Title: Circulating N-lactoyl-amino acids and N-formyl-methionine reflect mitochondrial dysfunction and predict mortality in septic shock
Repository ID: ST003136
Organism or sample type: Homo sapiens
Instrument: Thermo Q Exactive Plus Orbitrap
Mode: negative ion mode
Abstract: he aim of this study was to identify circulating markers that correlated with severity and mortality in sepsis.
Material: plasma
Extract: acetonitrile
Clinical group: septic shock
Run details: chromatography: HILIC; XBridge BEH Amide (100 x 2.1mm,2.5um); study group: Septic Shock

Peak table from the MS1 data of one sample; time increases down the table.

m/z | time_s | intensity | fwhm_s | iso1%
221.155 | 87 | 1.3e6 | 6 | -
253.065 | 87 | 1.1e6 | 5 | 23
449.131 | 87 | 1.1e6 | 4 | -
274.039 | 87 | 9.7e5 | 5 | -
419.208 | 87 | 8.7e5 | 5 | 22
287.104 | 87 | 8.4e5 | 5 | -
294.216 | 87 | 8.1e5 | 5 | -
126.905 | 87 | 7.4e5 | 5 | -
343.192 | 87 | 7.2e5 | 4 | -
159.065 | 87 | 6.4e5 | 5 | -
442.162 | 87 | 4.9e5 | 5 | -
223.134 | 87 | 4.4e5 | 5 | -
573.453 | 87 | 4.2e5 | 4 | 32
96.960 | 87 | 4.2e5 | 5 | -
291.125 | 87 | 3.8e5 | 5 | -
575.468 | 87 | 3.7e5 | 5 | -
413.200 | 87 | 3.3e5 | 5 | -
239.092 | 87 | 3.2e5 | 6 | -
126.017 | 87 | 3.1e5 | 7 | -
645.221 | 87 | 2.9e5 | 4 | -
261.007 | 87 | 2.6e5 | 5 | -
263.129 | 87 | 2.5e5 | 5 | -
119.017 | 87 | 2.4e5 | 5 | -
235.134 | 87 | 2.4e5 | 5 | -
207.012 | 87 | 1.9e5 | 6 | -
283.155 | 87 | 1.8e5 | 5 | -
273.080 | 87 | 1.5e5 | 5 | -
589.448 | 87 | 1.3e5 | 6 | -
209.155 | 87 | 1.3e5 | 5 | -
179.038 | 87 | 1.0e5 | 7 | -
596.498 | 87 | 9.6e4 | 8 | -
206.997 | 89 | 8.8e5 | 6 | -
267.197 | 89 | 6.7e5 | 6 | -
300.638 | 89 | 5.6e5 | 7 | -
173.987 | 89 | 5.5e5 | 6 | -
312.128 | 89 | 5.1e5 | 6 | -
219.139 | 89 | 4.6e5 | 6 | -
593.479 | 89 | 3.7e5 | 10 | -
185.155 | 89 | 3.6e5 | 6 | -
246.992 | 89 | 3.4e5 | 5 | -
183.103 | 89 | 3.2e5 | 6 | -
221.118 | 89 | 3.0e5 | 6 | -
203.002 | 89 | 2.8e5 | 6 | -
243.078 | 89 | 2.8e5 | 5 | -
327.160 | 89 | 2.5e5 | 5 | -
583.256 | 89 | 2.4e5 | 5 | -
291.197 | 89 | 2.4e5 | 5 | -
383.171 | 89 | 2.3e5 | 6 | -
258.044 | 89 | 2.1e5 | 6 | -
102.064 | 89 | 2.0e5 | 30 | -
247.028 | 89 | 1.8e5 | 6 | -
233.155 | 89 | 1.4e5 | 5 | -
310.239 | 89 | 1.3e5 | 7 | -
324.254 | 89 | 1.1e5 | 5 | -
329.176 | 90 | 1.3e6 | 7 | 22
567.333 | 90 | 1.1e6 | 5 | 36
73.030 | 90 | 9.8e5 | 66 | -
866.590 | 90 | 7.0e5 | 6 | 50
226.068 | 90 | 6.6e5 | 7 | -
188.002 | 90 | 5.3e5 | 7 | -
426.298 | 90 | 5.2e5 | 5 | -
407.208 | 90 | 4.7e5 | 6 | -
359.187 | 90 | 4.0e5 | 7 | -
243.197 | 90 | 4.0e5 | 7 | -
892.607 | 90 | 3.9e5 | 6 | 48
185.028 | 90 | 3.9e5 | 7 | -
452.313 | 90 | 3.9e5 | 6 | -
290.143 | 90 | 3.0e5 | 6 | -
287.127 | 90 | 2.4e5 | 3 | -
470.258 | 90 | 2.3e5 | 5 | -
301.181 | 90 | 2.2e5 | 6 | -
363.182 | 90 | 2.1e5 | 5 | -
149.134 | 90 | 1.7e5 | 6 | -
405.167 | 90 | 1.5e5 | 5 | -
297.127 | 90 | 1.2e5 | 5 | -
323.150 | 90 | 1.2e5 | 8 | -
222.992 | 90 | 1.1e5 | 5 | -
309.207 | 90 | 9.3e4 | 12 | -
397.179 | 91 | 1.1e6 | 5 | 25
192.981 | 91 | 1.1e6 | 7 | -
868.607 | 91 | 8.7e5 | 7 | 48
149.097 | 91 | 8.7e5 | 7 | -
424.198 | 91 | 8.6e5 | 5 | -
175.113 | 91 | 6.4e5 | 7 | -
450.298 | 91 | 5.9e5 | 5 | -
329.107 | 91 | 4.9e5 | 7 | -
288.055 | 91 | 4.0e5 | 8 | -
361.202 | 91 | 3.8e5 | 6 | -
209.118 | 91 | 3.7e5 | 7 | -
143.087 | 91 | 3.7e5 | 5 | -
282.208 | 91 | 3.1e5 | 6 | -
119.050 | 91 | 2.9e5 | 7 | -
177.067 | 91 | 2.8e5 | 7 | -
838.560 | 91 | 2.6e5 | 5 | -
823.561 | 91 | 2.5e5 | 5 | -
203.083 | 91 | 2.3e5 | 9 | -
482.296 | 91 | 2.3e5 | 5 | -
265.181 | 91 | 1.9e5 | 7 | -
825.578 | 91 | 1.7e5 | 9 | -
220.147 | 91 | 1.6e5 | 5 | -
309.171 | 91 | 1.6e5 | 7 | -
71.014 | 91 | 1.3e5 | 31 | -
245.093 | 91 | 1.3e5 | 5 | -
157.087 | 92 | 1.3e6 | 6 | -
93.035 | 92 | 7.1e5 | 7 | -
291.996 | 92 | 5.6e5 | 7 | -
236.105 | 92 | 4.3e5 | 7 | -
342.203 | 92 | 3.6e5 | 5 | -
180.067 | 92 | 3.3e5 | 6 | -
591.463 | 92 | 2.2e5 | 9 | -
175.051 | 92 | 2.2e5 | 6 | -
772.529 | 92 | 2.1e5 | 5 | -
827.594 | 92 | 2.0e5 | 8 | 52
446.218 | 92 | 1.8e5 | 7 | -
364.188 | 92 | 1.4e5 | 6 | -
258.154 | 92 | 1.4e5 | 5 | -
269.140 | 92 | 1.3e5 | 8 | -
162.020 | 92 | 1.3e5 | 6 | -
110.036 | 93 | 1.3e6 | 7 | -
762.508 | 93 | 1.2e6 | 6 | 47
292.102 | 93 | 7.6e5 | 6 | -
435.203 | 93 | 7.4e5 | 6 | 23
203.108 | 93 | 6.9e5 | 7 | -
231.076 | 93 | 5.5e5 | 7 | -
107.038 | 93 | 5.3e5 | 9 | -
216.063 | 93 | 5.3e5 | 8 | -
340.188 | 93 | 4.9e5 | 6 | -
746.513 | 93 | 4.8e5 | 6 | -
814.561 | 93 | 4.7e5 | 7 | 48
764.522 | 93 | 4.7e5 | 5 | -
748.528 | 93 | 4.4e5 | 5 | 49
127.028 | 93 | 3.8e5 | 7 | -
288.164 | 93 | 3.6e5 | 5 | -
750.544 | 93 | 3.2e5 | 5 | -
293.630 | 93 | 3.0e5 | 7 | -
374.172 | 93 | 2.9e5 | 5 | -
722.513 | 93 | 2.9e5 | 5 | -
774.544 | 93 | 2.7e5 | 6 | -
595.495 | 93 | 2.1e5 | 9 | -
152.986 | 93 | 2.1e5 | 7 | -
149.048 | 93 | 2.0e5 | 6 | -
96.033 | 93 | 1.9e5 | 6 | -
151.053 | 93 | 1.8e5 | 6 | -
171.055 | 93 | 1.8e5 | 5 | -
215.129 | 93 | 1.8e5 | 7 | -
191.046 | 93 | 1.6e5 | 8 | -
162.023 | 93 | 1.5e5 | 6 | -
594.482 | 93 | 1.5e5 | 8 | -
445.333 | 93 | 1.2e5 | 8 | -
244.138 | 94 | 1.1e6 | 6 | -
283.109 | 94 | 1.1e6 | 7 | -
425.255 | 94 | 1.1e6 | 8 | 28
515.229 | 94 | 1.0e6 | 6 | -
738.508 | 94 | 9.8e5 | 6 | -
429.301 | 94 | 9.6e5 | 6 | 28
799.561 | 94 | 8.0e5 | 8 | 46
790.562 | 94 | 7.9e5 | 7 | 49
742.540 | 94 | 7.9e5 | 5 | 44
284.223 | 94 | 7.5e5 | 6 | -
714.508 | 94 | 5.8e5 | 5 | -
740.524 | 94 | 5.6e5 | 5 | -
801.576 | 94 | 4.5e5 | 9 | 42
362.116 | 94 | 3.3e5 | 7 | -
292.622 | 94 | 3.2e5 | 7 | 45
147.118 | 94 | 2.3e5 | 7 | -
90.734 | 94 | 2.3e5 | 7 | -
171.012 | 94 | 1.7e5 | 5 | -
210.027 | 94 | 1.5e5 | 5 | -
489.250 | 94 | 1.5e5 | 6 | -
321.134 | 94 | 1.2e5 | 17 | -
206.034 | 94 | 1.2e5 | 5 | -
90.958 | 94 | 1.2e5 | 8 | -
280.612 | 95 | 9.2e5 | 6 | 23
219.078 | 95 | 8.0e5 | 5 | -
227.997 | 95 | 5.9e5 | 10 | -
254.073 | 95 | 5.6e5 | 8 | 29
354.138 | 95 | 5.6e5 | 5 | -
217.145 | 95 | 5.3e5 | 6 | -
217.978 | 95 | 4.5e5 | 5 | -
233.057 | 95 | 3.8e5 | 9 | -
108.022 | 95 | 3.3e5 | 5 | -
716.524 | 95 | 2.9e5 | 5 | -
242.184 | 95 | 2.9e5 | 9 | -
135.056 | 95 | 2.7e5 | 27 | -
219.975 | 95 | 2.6e5 | 5 | -
246.577 | 95 | 1.3e5 | 6 | -
107.050 | 97 | 1.3e6 | 6 | -
387.185 | 97 | 1.1e6 | 6 | 20
151.040 | 97 | 1.1e6 | 7 | -
278.607 | 97 | 8.9e5 | 6 | 25
241.087 | 97 | 5.8e5 | 5 | -
286.622 | 97 | 5.6e5 | 7 | -
229.098 | 97 | 5.5e5 | 5 | -
124.991 | 97 | 5.0e5 | 6 | -
199.098 | 97 | 5.0e5 | 5 | -
101.025 | 97 | 4.7e5 | 7 | -
260.133 | 97 | 4.4e5 | 5 | -
248.097 | 97 | 4.4e5 | 3 | -
191.108 | 97 | 4.1e5 | 10 | -
509.289 | 97 | 4.0e5 | 5 | -
233.067 | 97 | 3.9e5 | 6 | -
155.108 | 97 | 3.8e5 | 6 | -
121.102 | 97 | 3.1e5 | 5 | -
367.176 | 97 | 2.7e5 | 12 | -
277.599 | 97 | 2.2e5 | 5 | -
336.158 | 97 | 2.1e5 | 8 | -
352.123 | 97 | 1.6e5 | 5 | -
82.954 | 97 | 1.6e5 | 5 | -
285.207 | 97 | 1.5e5 | 5 | -
521.241 | 97 | 1.3e5 | 8 | -
177.092 | 97 | 1.3e5 | 6 | -
142.095 | 97 | 1.0e5 | 19 | -
804.575 | 97 | 8.6e4 | 8 | -
168.042 | 98 | 1.3e6 | 5 | -
170.074 | 98 | 1.1e6 | 5 | -
211.134 | 98 | 9.9e5 | 5 | -
885.550 | 98 | 9.7e5 | 5 | 50
253.145 | 98 | 8.9e5 | 5 | -
98.025 | 98 | 8.7e5 | 8 | -
183.103 | 98 | 8.2e5 | 5 | -
142.026 | 98 | 6.4e5 | 5 | -
494.259 | 98 | 6.3e5 | 5 | -
314.173 | 98 | 6.0e5 | 5 | -
496.274 | 98 | 5.9e5 | 8 | 22
413.182 | 98 | 5.6e5 | 6 | -
138.031 | 98 | 5.6e5 | 5 | -
123.020 | 98 | 5.5e5 | 6 | -
185.097 | 98 | 5.5e5 | 5 | -
169.066 | 98 | 5.4e5 | 5 | -
158.037 | 98 | 5.2e5 | 6 | -
411.203 | 98 | 5.0e5 | 5 | -
308.635 | 98 | 4.9e5 | 5 | 30
548.182 | 98 | 4.7e5 | 5 | -
95.025 | 98 | 4.4e5 | 13 | -
155.046 | 98 | 3.9e5 | 5 | -
445.296 | 98 | 3.7e5 | 5 | -
507.273 | 98 | 3.5e5 | 5 | -
221.082 | 98 | 3.5e5 | 6 | -
156.042 | 98 | 3.3e5 | 5 | -
293.140 | 98 | 3.2e5 | 9 | -
531.300 | 98 | 3.2e5 | 6 | -
457.154 | 98 | 3.1e5 | 6 | -
202.051 | 98 | 2.9e5 | 5 | -
759.566 | 98 | 2.7e5 | 5 | -
108.046 | 98 | 2.6e5 | 8 | -
281.619 | 98 | 2.6e5 | 5 | -
431.211 | 98 | 2.5e5 | 5 | -
173.118 | 98 | 2.5e5 | 8 | -
201.150 | 98 | 2.4e5 | 5 | -
163.076 | 98 | 2.4e5 | 9 | -
155.071 | 98 | 2.2e5 | 9 | -
261.062 | 98 | 2.0e5 | 5 | -
193.062 | 98 | 2.0e5 | 5 | -
173.061 | 98 | 2.0e5 | 5 | -
255.081 | 98 | 1.9e5 | 5 | -
287.223 | 98 | 1.9e5 | 10 | -
431.138 | 98 | 1.9e5 | 12 | -
229.087 | 98 | 1.7e5 | 5 | -
149.024 | 98 | 1.7e5 | 5 | -
473.218 | 98 | 1.6e5 | 3 | -
497.349 | 98 | 1.4e5 | 5 | -
161.061 | 98 | 1.4e5 | 5 | -
285.615 | 98 | 1.3e5 | 6 | -
426.265 | 98 | 1.3e5 | 5 | -
303.055 | 98 | 1.1e5 | 6 | -
265.075 | 98 | 7.2e4 | 26 | -
138.056 | 99 | 1.0e6 | 10 | 8
556.332 | 99 | 1.0e6 | 6 | 29
505.245 | 99 | 9.2e5 | 6 | 25
165.056 | 99 | 3.8e5 | 8 | -
761.582 | 99 | 3.4e5 | 6 | 43
123.045 | 99 | 3.2e5 | 7 | -
300.120 | 99 | 2.6e5 | 6 | -
75.009 | 99 | 2.3e5 | 52 | -
491.266 | 99 | 2.0e5 | 5 | -
329.234 | 99 | 1.8e5 | 7 | -
197.082 | 99 | 1.4e5 | 9 | -
425.201 | 99 | 1.2e5 | 11 | -
109.041 | 99 | 1.1e5 | 28 | -
315.128 | 99 | 1.0e5 | 6 | -
426.214 | 100 | 1.1e6 | 7 | 31
141.092 | 100 | 1.0e6 | 21 | -
493.281 | 100 | 7.7e5 | 5 | 31
406.224 | 100 | 5.7e5 | 8 | -
113.036 | 100 | 4.7e5 | 12 | -
363.218 | 100 | 3.2e5 | 6 | -
85.030 | 100 | 3.2e5 | 8 | -
577.375 | 100 | 2.3e5 | 7 | -
211.059 | 100 | 2.2e5 | 5 | -
249.048 | 100 | 2.1e5 | 7 | -
266.086 | 100 | 1.7e5 | 6 | -
428.231 | 100 | 1.4e5 | 4 | -
178.051 | 100 | 1.2e5 | 5 | -
167.066 | 100 | 1.1e5 | 56 | -
305.125 | 100 | 8.9e4 | 5 | -
268.568 | 100 | 8.1e4 | 5 | -
113.024 | 101 | 1.1e6 | 8 | -
355.168 | 101 | 4.7e5 | 7 | 50
247.083 | 101 | 4.3e5 | 15 | -
164.035 | 101 | 4.0e5 | 19 | -
284.112 | 101 | 1.8e5 | 15 | -
626.346 | 101 | 1.6e5 | 5 | -
177.041 | 101 | 1.4e5 | 15 | -
333.182 | 101 | 1.1e5 | 6 | -
161.024 | 101 | 1.0e5 | 13 | -
821.566 | 101 | 6.0e4 | 11 | -
580.362 | 102 | 1.0e6 | 6 | 31
582.378 | 102 | 4.7e5 | 6 | 33
397.223 | 102 | 3.1e5 | 6 | -
193.035 | 102 | 2.5e5 | 5 | -
563.347 | 102 | 2.2e5 | 5 | -
329.191 | 102 | 2.0e5 | 5 | -
255.621 | 102 | 1.8e5 | 5 | -
510.254 | 102 | 1.8e5 | 5 | -
602.347 | 102 | 1.4e5 | 6 | -
375.114 | 104 | 1.3e6 | 6 | 22
578.347 | 104 | 9.7e5 | 6 | 35
524.279 | 104 | 2.8e5 | 6 | -
898.319 | 104 | 2.0e5 | 5 | -
646.219 | 104 | 1.8e5 | 8 | -
190.033 | 104 | 1.7e5 | 5 | -
300.200 | 104 | 1.6e5 | 5 | -
561.332 | 104 | 1.5e5 | 6 | -
249.008 | 104 | 1.4e5 | 7 | -
208.976 | 104 | 1.4e5 | 8 | -
515.767 | 104 | 1.4e5 | 5 | -
129.041 | 104 | 1.2e5 | 7 | -
110.976 | 104 | 1.1e5 | 8 | -
99.987 | 104 | 1.1e5 | 5 | -
765.334 | 104 | 8.3e4 | 8 | -
361.224 | 104 | 7.5e4 | 5 | -
173.036 | 104 | 6.3e4 | 5 | -
255.631 | 105 | 1.2e6 | 6 | 25
480.310 | 105 | 4.3e5 | 6 | 26
379.140 | 105 | 3.3e5 | 7 | -
537.331 | 105 | 2.6e5 | 5 | -
370.135 | 105 | 1.3e5 | 5 | -
284.268 | 105 | 6.3e4 | 23 | -
478.294 | 106 | 4.8e5 | 7 | 32
110.958 | 106 | 1.4e5 | 11 | -
262.572 | 106 | 1.4e5 | 35 | -
552.331 | 106 | 1.2e5 | 6 | -
146.966 | 107 | 3.6e5 | 6 | -
129.007 | 107 | 2.3e5 | 15 | -
288.610 | 107 | 2.1e5 | 5 | -
394.056 | 107 | 1.7e5 | 8 | -
129.106 | 107 | 1.5e5 | 8 | -
476.279 | 108 | 4.0e5 | 7 | 24
191.056 | 108 | 2.6e5 | 9 | -
180.055 | 108 | 8.1e4 | 11 | -
166.015 | 108 | 6.2e4 | 9 | -
156.991 | 109 | 2.8e5 | 69 | -
88.012 | 109 | 2.3e5 | 8 | -
885.550 | 109 | 2.3e5 | 6 | 46
452.279 | 109 | 2.2e5 | 5 | -
157.051 | 109 | 8.1e4 | 15 | -
152.035 | 109 | 6.8e4 | 6 | -
164.018 | 109 | 6.2e4 | 14 | -
90.019 | 111 | 1.3e6 | 8 | -
556.332 | 111 | 7.0e5 | 7 | -
169.018 | 111 | 3.1e5 | 8 | -
117.030 | 111 | 2.9e5 | 11 | -
209.082 | 111 | 1.9e5 | 11 | -
223.065 | 111 | 1.5e5 | 9 | -
737.339 | 111 | 1.5e5 | 10 | 41
463.307 | 111 | 1.2e5 | 16 | -
207.052 | 111 | 7.9e4 | 16 | -
433.117 | 111 | 7.9e4 | 5 | -
330.118 | 111 | 6.4e4 | 7 | -
111.009 | 111 | 6.3e4 | 21 | -
113.097 | 112 | 6.9e5 | 16 | -
228.034 | 112 | 5.2e5 | 8 | -
134.007 | 112 | 4.5e5 | 10 | -
262.070 | 112 | 4.3e5 | 37 | -
505.244 | 112 | 3.8e5 | 8 | -
242.049 | 112 | 3.3e5 | 9 | -
331.061 | 112 | 2.6e5 | 11 | -
128.035 | 112 | 2.1e5 | 12 | -
213.044 | 112 | 2.1e5 | 9 | -
171.103 | 112 | 1.5e5 | 48 | -
281.977 | 112 | 1.4e5 | 15 | -
283.975 | 112 | 1.4e5 | 10 | -
243.045 | 112 | 9.7e4 | 7 | -
176.028 | 112 | 8.4e4 | 10 | -
488.160 | 112 | 7.0e4 | 5 | -
272.060 | 112 | 7.0e4 | 10 | -
268.997 | 113 | 1.1e6 | 10 | 9
133.992 | 113 | 3.5e5 | 10 | -
306.062 | 113 | 3.3e5 | 12 | -
427.270 | 113 | 2.3e5 | 10 | -
153.019 | 113 | 1.3e5 | 12 | -
268.029 | 113 | 1.3e5 | 8 | -
282.992 | 113 | 1.3e5 | 15 | -
133.051 | 113 | 7.6e4 | 10 | -
268.568 | 113 | 6.4e4 | 13 | -
328.123 | 114 | 1.1e6 | 17 | 19
222.992 | 114 | 8.9e5 | 12 | 7
155.002 | 114 | 8.1e5 | 21 | -
149.061 | 114 | 4.8e5 | 16 | -
243.056 | 114 | 4.3e5 | 10 | -
